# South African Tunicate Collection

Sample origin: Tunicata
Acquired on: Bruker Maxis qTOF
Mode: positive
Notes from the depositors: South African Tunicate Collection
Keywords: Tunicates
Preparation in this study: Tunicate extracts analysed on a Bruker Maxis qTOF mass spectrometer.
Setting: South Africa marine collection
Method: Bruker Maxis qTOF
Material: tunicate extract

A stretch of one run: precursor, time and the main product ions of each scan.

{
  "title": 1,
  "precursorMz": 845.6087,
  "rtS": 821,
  "mzs": [207.099, 217.088, 233.109, 235.099, 236.103, 251.094, 279.086, 280.087, 297.097, 305.175, 673.462, 675.458, 730.498, 733.478, 734.484, 785.590, 786.578, 787.597, 841.609, 842.654, 843.539, 843.651, 845.609],
  "intensities": [1005, 507, 607, 534, 471, 652, 1377, 607, 2164, 661, 1141, 435, 471, 1557, 598, 2129, 634, 471, 471, 1332, 417, 1522, 9999]
}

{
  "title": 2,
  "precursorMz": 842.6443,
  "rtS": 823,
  "mzs": [187.075, 234.082, 235.095, 261.080, 279.086, 280.089, 297.102, 298.093, 403.277, 673.452, 730.517, 734.481, 735.479, 785.586, 786.591, 787.577, 839.616, 840.614, 840.656, 842.638],
  "intensities": [5463, 1717, 3039, 1806, 8500, 2246, 5463, 2600, 2246, 3215, 1763, 2776, 2158, 3964, 3215, 3039, 1763, 2995, 2600, 9999]
}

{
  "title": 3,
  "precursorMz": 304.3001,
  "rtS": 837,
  "mzs": [91.058, 129.984, 212.241, 213.242, 288.163, 304.304],
  "intensities": [1372, 238, 2228, 446, 363, 9999]
}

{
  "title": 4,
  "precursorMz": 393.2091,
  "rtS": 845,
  "mzs": [114.089, 391.194, 391.275, 393.209],
  "intensities": [668, 2636, 547, 9999]
}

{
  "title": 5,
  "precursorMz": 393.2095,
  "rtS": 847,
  "mzs": [158.965, 226.951, 265.947, 391.192, 393.210],
  "intensities": [452, 581, 646, 840, 9999]
}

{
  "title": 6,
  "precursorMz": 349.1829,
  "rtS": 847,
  "mzs": [79.935, 148.091, 331.314, 347.171, 347.319, 349.184],
  "intensities": [715, 486, 391, 1506, 400, 9999]
}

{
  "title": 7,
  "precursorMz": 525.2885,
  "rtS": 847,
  "mzs": [136.117, 265.964, 410.938, 522.265, 523.272, 523.331, 523.443, 525.289],
  "intensities": [535, 535, 521, 678, 1629, 1056, 1017, 9999]
}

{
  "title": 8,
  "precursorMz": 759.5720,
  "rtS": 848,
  "mzs": [130.991, 184.074, 423.210, 517.328, 535.334, 536.330, 618.245, 624.841, 647.452, 648.460, 661.370, 691.502, 757.408, 757.566, 759.578],
  "intensities": [330, 300, 292, 538, 792, 469, 453, 323, 2898, 922, 477, 354, 438, 446, 9999]
}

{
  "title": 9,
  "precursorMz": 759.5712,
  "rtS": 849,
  "mzs": [100.104, 164.919, 184.077, 226.947, 258.885, 265.958, 352.910, 423.196, 430.910, 445.246, 456.918, 488.872, 517.318, 535.325, 536.323, 537.343, 647.450, 647.584, 648.452, 649.444, 757.384, 757.474, 757.718, 757.994, 759.577],
  "intensities": [549, 345, 771, 345, 522, 381, 850, 363, 434, 912, 337, 345, 469, 1027, 824, 363, 3845, 452, 992, 407, 416, 443, 496, 434, 9999]
}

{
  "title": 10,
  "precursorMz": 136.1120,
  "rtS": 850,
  "mzs": [107.074, 120.081, 121.092, 122.089, 134.098, 136.112],
  "intensities": [485, 958, 2617, 497, 654, 9999]
}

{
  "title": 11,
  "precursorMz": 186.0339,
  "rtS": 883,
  "mzs": [97.965, 98.976, 101.016, 102.999, 116.972, 120.032, 121.009, 128.002, 139.020, 141.022, 141.963, 143.958, 145.008, 145.929, 146.016, 155.977, 163.018, 164.023, 171.122, 181.029, 186.030],
  "intensities": [1005, 639, 2146, 571, 548, 719, 1233, 651, 936, 559, 1005, 1016, 5502, 822, 445, 981, 9999, 993, 685, 2317, 673]
}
